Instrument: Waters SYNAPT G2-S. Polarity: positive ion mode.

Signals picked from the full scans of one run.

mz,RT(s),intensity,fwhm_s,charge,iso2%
799.549,828,4.0e2,4,-,-
370.355,828,3.5e2,8,-,-
343.296,828,4.0e2,5,-,-
827.629,828,3.9e2,4,-,-
844.609,828,3.6e2,7,-,-
647.354,828,3.6e2,5,-,-
799.580,828,3.1e2,4,-,-
600.466,828,3.1e2,5,-,-
371.327,828,2.8e2,4,-,-
744.948,828,2.7e2,5,-,-
751.234,828,2.6e2,6,-,-
372.346,828,2.5e2,7,-,-
861.549,828,3.8e2,4,-,-
393.295,828,3.4e2,5,-,-
785.589,828,3.4e2,9,-,-
925.721,828,3.2e2,4,-,-
721.511,828,3.2e2,5,-,-
413.263,830,4.2e2,3,-,-
945.705,830,3.6e2,4,-,-
769.593,830,3.1e2,4,-,-
926.682,831,2.6e2,5,-,-
657.580,831,5.4e2,2,-,-
443.336,831,5.2e2,7,-,-
955.711,831,5.1e2,5,-,-
781.596,831,3.1e2,7,-,-
799.567,831,2.9e2,4,-,-
631.496,831,2.4e2,3,-,-
960.724,831,2.3e2,5,-,-
879.659,831,2.3e2,4,-,-
991.721,831,3.4e2,3,-,-
973.730,831,3.2e2,4,-,-
187.145,831,2.9e2,10,-,-
666.648,831,2.6e2,4,-,-
788.603,831,5.2e2,2,-,-
955.685,831,4.3e2,3,-,-
616.498,831,4.1e2,2,-,-
951.713,831,3.6e2,2,1,-
961.745,831,3.5e2,5,-,-
841.589,831,3.3e2,5,-,-
816.568,831,3.2e2,2,-,-
755.578,831,2.5e2,2,-,-
393.300,832,5.5e2,11,-,-
747.922,832,3.6e2,3,-,-
195.122,832,3.1e2,6,-,-
139.124,832,2.5e2,6,-,-
133.086,832,2.4e2,4,-,-
813.545,832,4.6e2,15,-,-
606.612,832,4.1e2,3,-,-
883.708,832,3.0e2,5,-,-
527.384,832,3.0e2,2,-,-
750.933,832,2.9e2,4,-,-
913.715,832,2.8e2,4,-,-
730.566,832,2.5e2,2,-,-
1157.805,832,4.7e2,23,-,-
772.623,832,4.5e2,3,-,-
686.559,832,4.1e2,3,-,-
277.216,832,3.5e2,9,-,-
393.308,832,3.5e2,5,-,-
581.535,832,3.4e2,3,-,-
627.529,832,3.2e2,4,-,-
343.297,832,3.1e2,7,-,-
399.307,832,3.0e2,4,-,-
899.670,832,2.4e2,4,-,-
889.558,833,3.8e2,5,-,-
785.589,833,3.2e2,2,-,-
946.721,833,2.9e2,12,-,-
421.352,833,4.3e2,21,-,-
968.722,833,2.7e2,3,-,-
618.620,833,2.6e2,2,-,-
640.587,833,4.1e2,12,-,-
813.557,833,4.1e2,3,-,-
407.338,833,2.5e2,1,-,-
599.501,834,5.0e2,11,-,-
744.438,834,4.6e2,3,-,-
377.325,834,4.4e2,7,-,-
801.585,834,3.9e2,6,-,-
762.595,834,3.4e2,12,-,-
815.601,834,3.3e2,3,-,-
834.524,834,2.8e2,4,-,-
796.630,834,2.8e2,3,-,-
785.572,834,2.8e2,2,-,-
949.719,834,2.5e2,3,-,-
329.251,834,5.1e2,7,-,-
658.520,834,4.7e2,2,-,-
744.449,834,3.6e2,4,-,-
764.542,834,3.2e2,6,-,-
455.342,834,3.1e2,5,-,-
487.361,834,2.9e2,3,-,-
751.434,834,2.9e2,3,-,-
813.608,834,2.7e2,4,-,-
719.540,834,2.6e2,4,-,-
149.024,834,5.6e2,11,-,-
941.704,834,5.5e2,17,-,-
512.417,834,5.4e2,4,-,-
341.306,834,4.2e2,3,-,-
843.606,834,4.1e2,4,-,-
783.609,834,3.6e2,4,-,-
126.056,834,3.5e2,10,-,-
780.670,834,3.0e2,4,-,-
957.692,834,2.8e2,2,-,-
1131.800,834,5.3e2,7,-,-
927.696,834,5.1e2,2,-,-
827.637,834,3.8e2,5,-,-
441.322,834,3.8e2,4,-,-
861.542,834,3.6e2,6,-,-
956.745,834,3.5e2,5,-,-
943.724,834,3.5e2,1,-,-
383.310,834,3.0e2,12,-,-
931.750,834,2.9e2,2,-,-
959.715,834,2.6e2,4,-,-
640.617,834,2.6e2,3,-,-
689.494,834,2.6e2,2,-,-
773.589,835,3.9e2,6,-,-
841.615,835,3.5e2,3,-,-
639.494,835,3.4e2,6,-,-
469.385,835,3.3e2,2,-,-
632.626,835,3.0e2,5,-,-
748.428,835,2.8e2,2,-,-
482.399,835,4.5e2,3,-,-
758.911,835,4.0e2,2,-,-
747.574,835,3.9e2,3,-,-
598.491,835,3.7e2,14,-,-
350.255,835,3.3e2,7,-,-
431.393,835,3.3e2,2,-,-
973.699,835,3.0e2,4,-,-
140.002,835,2.8e2,3,-,-
776.578,835,2.7e2,5,-,-
615.498,835,5.3e2,10,1,-
494.393,835,4.5e2,6,-,-
903.535,835,4.2e2,15,-,-
750.932,835,3.5e2,2,-,-
947.795,835,3.4e2,7,-,-
788.605,835,3.4e2,3,-,-
841.579,835,2.8e2,4,-,-
507.404,835,2.6e2,4,-,-
770.599,835,2.5e2,2,-,-
745.588,835,2.4e2,2,-,-
768.665,835,5.2e2,10,-,-
923.700,835,4.8e2,5,-,-
783.586,835,4.0e2,4,-,-
788.586,835,3.3e2,4,-,-
869.636,835,3.0e2,2,-,-
853.644,835,2.8e2,4,-,-
366.141,835,2.6e2,5,-,-
959.736,835,2.4e2,2,-,-
820.640,835,2.4e2,2,-,-
355.282,836,4.8e2,13,-,-
118.042,836,3.3e2,3,-,-
951.729,836,3.2e2,4,-,-
956.725,836,3.0e2,3,-,-
703.553,836,2.7e2,3,-,-
313.178,836,5.2e2,6,-,-
438.379,836,4.0e2,4,-,-
913.576,836,3.8e2,14,-,-
769.593,836,3.7e2,6,-,-
839.607,836,2.9e2,6,-,-
590.487,836,2.9e2,2,-,-
819.644,837,5.0e2,10,-,-
899.684,837,3.5e2,4,1,-
625.374,837,3.5e2,3,-,-
465.358,837,3.3e2,4,-,-
256.264,837,3.1e2,5,-,-
747.918,837,3.1e2,3,-,-
968.720,837,4.8e2,3,-,-
631.487,837,4.3e2,3,-,-
764.438,837,4.0e2,1,-,-
813.610,837,3.9e2,4,-,-
840.575,837,3.3e2,2,-,-
769.910,837,3.1e2,2,-,-
367.336,837,5.1e2,8,-,-
171.150,837,4.2e2,15,-,-
774.929,837,4.0e2,5,-,-
985.738,837,3.8e2,3,-,-
761.585,837,3.5e2,2,-,-
901.706,837,2.9e2,2,-,-
773.627,837,2.9e2,3,-,-
468.391,837,2.7e2,3,-,-
798.631,837,5.0e2,6,-,-
468.376,837,3.2e2,2,-,-
818.580,837,3.2e2,5,-,-
512.415,837,2.8e2,3,-,-
887.726,837,2.8e2,4,-,-
126.056,837,2.5e2,1,-,-
139.124,837,2.4e2,2,-,-
629.336,838,5.6e2,3,-,-
721.510,838,4.1e2,6,-,-
949.712,838,3.8e2,4,1,-
586.591,838,2.9e2,4,-,-
341.094,838,5.0e2,7,-,-
954.713,838,5.0e2,1,-,-
935.734,838,4.2e2,5,1,-
792.565,838,4.0e2,11,-,-
945.721,838,3.6e2,9,-,-
993.738,838,3.4e2,2,-,-
963.795,838,3.1e2,2,-,-
1171.780,838,2.9e2,4,-,-
615.499,838,5.3e2,2,-,-
969.733,838,5.2e2,2,-,-
941.710,838,4.2e2,5,-,-
899.695,838,3.6e2,4,-,-
